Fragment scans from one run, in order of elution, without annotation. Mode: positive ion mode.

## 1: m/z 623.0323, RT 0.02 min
mz = [623.0314, 558.0162, 540.0043, 477.9894, 475.9936, 455.9897, 415.9706, 413.9763, 393.9700, 331.9535]
height = [97, 33, 100, 41, 22, 15, 14, 15, 21, 13]

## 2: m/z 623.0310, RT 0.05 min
mz = [623.0299, 558.0157, 540.0040, 477.9891, 475.9942, 455.9842, 415.9728, 413.9748, 393.9695, 331.9513]
height = [93, 30, 100, 38, 19, 18, 15, 16, 24, 12]

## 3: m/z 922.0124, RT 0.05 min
mz = [922.0184, 790.0037, 777.7194, 565.9774, 387.9955, 302.1128, 301.1379]
height = [100, 8, 2, 3, 3, 3, 4]

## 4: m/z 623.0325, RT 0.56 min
mz = [623.0318, 558.0175, 540.0054, 477.9905, 475.9929, 455.9865, 415.9734, 413.9737, 393.9707, 331.9542]
height = [95, 34, 100, 45, 26, 20, 16, 16, 24, 13]

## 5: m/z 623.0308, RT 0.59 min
mz = [623.0320, 558.0173, 540.0049, 477.9883, 475.9938, 455.9854, 415.9722, 413.9771, 393.9706, 331.9541]
height = [94, 34, 100, 40, 25, 20, 14, 15, 21, 12]

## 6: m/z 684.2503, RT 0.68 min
mz = [623.0338, 622.9771, 622.0307, 621.9349, 540.0147, 476.0000, 219.0120, 163.0628, 145.0419, 144.0753]
height = [18, 8, 100, 9, 11, 8, 8, 13, 10, 7]

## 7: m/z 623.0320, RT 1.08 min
mz = [623.0319, 558.0172, 541.0051, 540.0063, 477.9902, 475.9944, 455.9878, 415.9738, 413.9756, 393.9682]
height = [91, 37, 14, 100, 42, 27, 24, 15, 15, 27]

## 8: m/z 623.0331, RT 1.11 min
mz = [623.0302, 558.0172, 540.0053, 477.9890, 475.9937, 455.9883, 415.9729, 413.9797, 393.9713, 331.9540]
height = [87, 35, 100, 44, 25, 22, 16, 16, 25, 14]

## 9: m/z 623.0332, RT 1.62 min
mz = [623.0303, 558.0167, 540.0059, 477.9888, 475.9906, 455.9890, 415.9720, 413.9753, 393.9708, 331.9544]
height = [82, 32, 100, 43, 26, 18, 16, 14, 22, 12]

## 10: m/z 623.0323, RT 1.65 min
mz = [623.0327, 558.0162, 540.0056, 477.9896, 475.9923, 455.9881, 415.9733, 413.9773, 393.9702, 331.9556]
height = [95, 37, 100, 39, 22, 21, 14, 13, 23, 12]

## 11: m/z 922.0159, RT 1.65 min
mz = [922.0180, 884.7064, 790.0145, 677.9639, 561.0983, 503.9941]
height = [100, 2, 3, 2, 2, 2]

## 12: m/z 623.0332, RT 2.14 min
mz = [623.0324, 558.0192, 541.0079, 540.0059, 477.9913, 475.9924, 455.9863, 415.9733, 413.9772, 393.9697]
height = [97, 34, 14, 100, 41, 25, 19, 17, 16, 26]

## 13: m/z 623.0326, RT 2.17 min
mz = [623.0328, 558.0144, 540.0082, 477.9885, 475.9943, 455.9867, 415.9724, 413.9756, 393.9692, 331.9529]
height = [93, 30, 100, 37, 23, 21, 16, 17, 22, 14]

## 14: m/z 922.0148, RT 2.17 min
mz = [922.0168, 789.9913, 789.9336, 789.8712, 678.0027, 622.0286, 250.1240]
height = [100, 3, 3, 2, 2, 3, 2]

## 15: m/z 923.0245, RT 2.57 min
mz = [923.0164, 790.0103, 303.0552, 302.0749, 301.0700]
height = [18, 4, 5, 22, 100]

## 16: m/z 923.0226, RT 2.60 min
mz = [303.0802, 302.0815, 301.0704]
height = [7, 12, 100]

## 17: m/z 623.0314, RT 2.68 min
mz = [623.0332, 558.0162, 541.0082, 540.0062, 477.9900, 475.9901, 455.9868, 415.9746, 413.9754, 393.9690]
height = [88, 34, 13, 100, 36, 23, 20, 14, 13, 27]

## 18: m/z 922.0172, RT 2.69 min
mz = [922.0158, 319.0795, 303.0714, 303.0049, 302.0781, 301.0716]
height = [85, 6, 9, 5, 18, 100]

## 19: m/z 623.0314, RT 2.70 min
mz = [623.0308, 558.0190, 540.0061, 477.9894, 475.9924, 455.9878, 415.9746, 413.9758, 393.9676, 331.9523]
height = [97, 37, 100, 41, 23, 21, 15, 18, 29, 14]

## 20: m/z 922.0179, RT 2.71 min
mz = [922.0048, 790.0048, 677.9880, 644.0182, 621.9070, 303.0778, 302.0653, 301.0741, 300.9413]
height = [100, 4, 4, 4, 3, 7, 5, 57, 3]

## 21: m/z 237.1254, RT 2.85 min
mz = [237.1248, 192.1211, 191.1171, 191.0704, 178.0384, 134.0504, 123.0483, 108.0494, 106.0255]
height = [16, 12, 100, 4, 9, 11, 8, 8, 9]

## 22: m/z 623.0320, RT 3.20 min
mz = [623.0311, 558.0161, 541.0104, 540.0046, 477.9885, 475.9935, 455.9853, 415.9756, 413.9763, 393.9694]
height = [90, 36, 15, 100, 41, 26, 20, 14, 17, 18]

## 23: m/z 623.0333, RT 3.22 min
mz = [623.0306, 558.0161, 540.0061, 477.9868, 475.9955, 455.9879, 415.9730, 413.9734, 393.9720, 331.9551]
height = [93, 35, 100, 38, 23, 19, 16, 14, 25, 14]

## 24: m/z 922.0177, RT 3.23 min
mz = [922.0111, 790.0172, 758.5474, 301.1369, 301.0659, 175.0304]
height = [100, 4, 5, 5, 4, 3]

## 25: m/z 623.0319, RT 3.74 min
mz = [623.0325, 558.0153, 540.0067, 477.9877, 475.9934, 455.9909, 415.9724, 413.9750, 393.9711, 331.9538]
height = [91, 36, 100, 42, 22, 20, 15, 16, 32, 14]

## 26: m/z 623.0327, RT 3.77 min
mz = [623.0310, 558.0173, 541.0118, 540.0056, 477.9901, 475.9952, 455.9884, 415.9727, 413.9746, 393.9711]
height = [85, 35, 14, 100, 44, 24, 23, 16, 17, 28]

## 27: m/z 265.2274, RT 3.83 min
mz = [265.2289, 246.1862, 207.1498, 193.1354, 136.0932, 135.0927, 135.0030, 124.0974, 123.0944, 102.0915]
height = [100, 8, 9, 35, 5, 5, 5, 9, 12, 5]

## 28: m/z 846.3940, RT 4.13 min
mz = [523.2879, 522.2817, 505.2719, 504.2768, 488.2709, 487.2720, 486.2597, 365.1027, 347.0945, 148.0051]
height = [14, 61, 26, 72, 11, 36, 100, 14, 53, 17]

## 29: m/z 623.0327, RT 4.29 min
mz = [623.0340, 558.0172, 541.0084, 540.0067, 477.9876, 475.9966, 455.9878, 415.9738, 413.9739, 393.9719]
height = [90, 33, 14, 100, 40, 27, 23, 19, 16, 26]

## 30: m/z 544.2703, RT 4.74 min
mz = [544.2720, 486.2721, 380.0826, 366.9602, 125.0624]
height = [100, 7, 5, 5, 5]

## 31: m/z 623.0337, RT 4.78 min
mz = [623.0309, 558.0169, 540.0071, 477.9891, 475.9926, 455.9867, 415.9725, 413.9774, 393.9693, 331.9534]
height = [86, 36, 100, 44, 29, 20, 18, 20, 24, 15]

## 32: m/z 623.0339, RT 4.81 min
mz = [623.0340, 558.0173, 540.0077, 477.9909, 475.9908, 455.9905, 415.9744, 413.9783, 393.9708, 331.9534]
height = [87, 35, 100, 48, 24, 27, 16, 17, 30, 16]

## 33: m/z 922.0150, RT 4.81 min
mz = [922.0224, 789.9837, 545.2735, 520.9421, 449.1042, 423.3483]
height = [100, 5, 6, 5, 5, 8]

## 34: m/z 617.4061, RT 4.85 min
mz = [558.0181, 540.0059, 477.9843, 476.0013, 455.9506, 415.9622, 393.9603, 331.9617, 205.1548, 203.1787]
height = [56, 100, 87, 32, 24, 47, 31, 25, 24, 26]

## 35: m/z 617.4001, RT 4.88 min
mz = [557.9940, 540.0016, 477.9922, 477.9161, 475.9900, 415.9677, 413.9639, 393.9758, 373.9587, 289.9494]
height = [37, 86, 100, 30, 30, 39, 34, 61, 32, 25]

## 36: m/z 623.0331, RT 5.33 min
mz = [623.0318, 558.0143, 541.0067, 540.0064, 477.9893, 475.9931, 455.9852, 415.9681, 413.9768, 393.9712]
height = [94, 31, 12, 100, 36, 20, 21, 13, 16, 16]

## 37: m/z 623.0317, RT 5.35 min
mz = [623.0297, 558.0148, 541.0093, 540.0049, 477.9885, 475.9963, 455.9799, 415.9734, 413.9736, 393.9684]
height = [99, 34, 17, 100, 46, 30, 22, 19, 17, 27]

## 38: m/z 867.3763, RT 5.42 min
mz = [455.1613, 454.1663, 453.1658, 453.0598]
height = [14, 22, 100, 7]

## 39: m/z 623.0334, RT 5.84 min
mz = [623.0322, 558.0176, 540.0084, 477.9860, 475.9972, 455.9880, 415.9726, 413.9733, 393.9701, 331.9517]
height = [90, 33, 100, 37, 20, 19, 13, 13, 32, 15]

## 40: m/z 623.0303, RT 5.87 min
mz = [623.0337, 558.0168, 540.0077, 477.9903, 475.9937, 455.9824, 415.9703, 413.9746, 393.9713, 331.9546]
height = [80, 31, 100, 41, 30, 26, 14, 19, 28, 16]

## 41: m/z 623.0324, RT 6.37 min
mz = [623.0306, 558.0128, 540.0067, 477.9887, 475.9905, 455.9875, 415.9738, 413.9752, 393.9680, 331.9516]
height = [76, 32, 100, 48, 21, 26, 14, 14, 26, 16]

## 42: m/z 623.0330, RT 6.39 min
mz = [623.0302, 558.0158, 541.0112, 540.0044, 477.9843, 475.9989, 455.9877, 415.9701, 393.9685, 351.9624]
height = [99, 37, 15, 100, 31, 24, 25, 15, 21, 14]

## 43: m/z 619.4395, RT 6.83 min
mz = [619.4399, 558.0156, 540.0061, 477.9874, 475.9936, 455.9849, 415.9742, 413.9771, 393.9663, 331.9543]
height = [30, 36, 100, 40, 19, 17, 19, 15, 25, 11]

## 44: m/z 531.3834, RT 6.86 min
mz = [531.3852, 192.1873, 184.0747]
height = [100, 3, 4]

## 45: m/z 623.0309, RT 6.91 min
mz = [623.0340, 558.0161, 540.0082, 477.9903, 475.9926, 455.9867, 415.9746, 413.9762, 393.9656, 331.9526]
height = [100, 35, 98, 45, 20, 22, 14, 13, 28, 12]

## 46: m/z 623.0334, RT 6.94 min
mz = [623.0311, 558.0135, 540.0068, 477.9877, 475.9942, 455.9841, 415.9692, 413.9768, 393.9713, 331.9518]
height = [79, 45, 100, 44, 39, 23, 17, 18, 29, 16]

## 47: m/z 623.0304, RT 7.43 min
mz = [623.0330, 558.0129, 541.0089, 540.0068, 477.9913, 475.9931, 455.9836, 415.9700, 413.9751, 393.9716]
height = [80, 34, 17, 100, 38, 26, 20, 19, 16, 26]

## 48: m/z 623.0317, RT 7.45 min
mz = [623.0325, 558.0150, 540.0046, 477.9883, 475.9943, 455.9857, 415.9724, 413.9777, 393.9677, 331.9528]
height = [85, 30, 100, 45, 26, 23, 13, 18, 31, 15]

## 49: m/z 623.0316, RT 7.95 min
mz = [623.0338, 558.0208, 540.9977, 540.0033, 477.9894, 475.9924, 455.9841, 413.9753, 393.9694, 331.9510]
height = [91, 33, 13, 100, 47, 22, 35, 12, 29, 14]

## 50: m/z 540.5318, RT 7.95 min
mz = [540.5247, 312.2939, 311.2909, 284.2935, 284.2584, 283.2577, 274.2625, 257.2638, 256.2614, 200.9539]
height = [57, 17, 76, 46, 14, 24, 14, 21, 100, 50]

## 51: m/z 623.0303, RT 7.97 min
mz = [623.0252, 558.0162, 540.0065, 477.9916, 477.9471, 475.9943, 455.9886, 415.9680, 393.9719, 351.9538]
height = [87, 29, 100, 43, 18, 21, 20, 26, 24, 20]

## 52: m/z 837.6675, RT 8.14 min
mz = [835.6589, 778.5899, 776.5944, 654.6127, 652.6013, 226.9507, 200.9462, 184.0757, 146.9848, 135.0073]
height = [10, 13, 19, 18, 18, 38, 10, 100, 16, 12]

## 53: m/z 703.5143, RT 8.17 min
mz = [703.5052, 701.4973, 367.2364, 294.8647, 226.9502, 200.9550, 185.0765, 184.0732, 184.0309, 158.9597]
height = [88, 8, 17, 5, 30, 5, 7, 100, 10, 6]

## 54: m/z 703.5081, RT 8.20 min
mz = [703.5098, 701.4862, 660.4286, 659.4166, 423.2761, 226.9526, 185.0708, 184.0734, 184.0285, 158.9702]
height = [51, 5, 7, 8, 7, 18, 7, 100, 5, 7]

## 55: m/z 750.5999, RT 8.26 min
mz = [415.2754, 414.2680, 413.2639, 301.1349, 184.0741]
height = [4, 21, 100, 16, 39]

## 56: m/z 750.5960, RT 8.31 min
mz = [694.4939, 570.5240, 414.2719, 413.2616, 413.1948, 301.1434, 226.9523, 200.9528, 185.0733, 184.0738]
height = [9, 12, 20, 100, 9, 10, 10, 11, 13, 98]

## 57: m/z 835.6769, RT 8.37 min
mz = [835.6849, 778.6111, 654.6163, 653.6025, 652.5933, 226.9481, 185.0791, 184.0735, 158.9696, 146.9852]
height = [5, 6, 8, 5, 11, 16, 11, 100, 5, 7]

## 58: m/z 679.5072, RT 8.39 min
mz = [679.5123, 423.2665, 421.2000, 367.2460, 367.2096, 336.9255, 270.9828, 252.8781, 200.9520, 184.0665]
height = [100, 14, 6, 9, 8, 12, 6, 6, 63, 6]

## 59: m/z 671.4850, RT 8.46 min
mz = [671.4866, 669.4731, 668.4716, 391.2209, 336.2231, 335.2236, 235.0979, 184.8930, 158.9628, 135.0096]
height = [100, 6, 5, 8, 7, 18, 5, 6, 6, 7]

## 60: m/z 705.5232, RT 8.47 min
mz = [705.5300, 703.4885, 367.2509, 367.2205, 362.8488, 226.9493, 200.9579, 184.0739, 158.9620, 124.9968]
height = [100, 16, 12, 8, 6, 47, 14, 96, 11, 8]

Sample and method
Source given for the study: animalia
Acquired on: maXis
Preparation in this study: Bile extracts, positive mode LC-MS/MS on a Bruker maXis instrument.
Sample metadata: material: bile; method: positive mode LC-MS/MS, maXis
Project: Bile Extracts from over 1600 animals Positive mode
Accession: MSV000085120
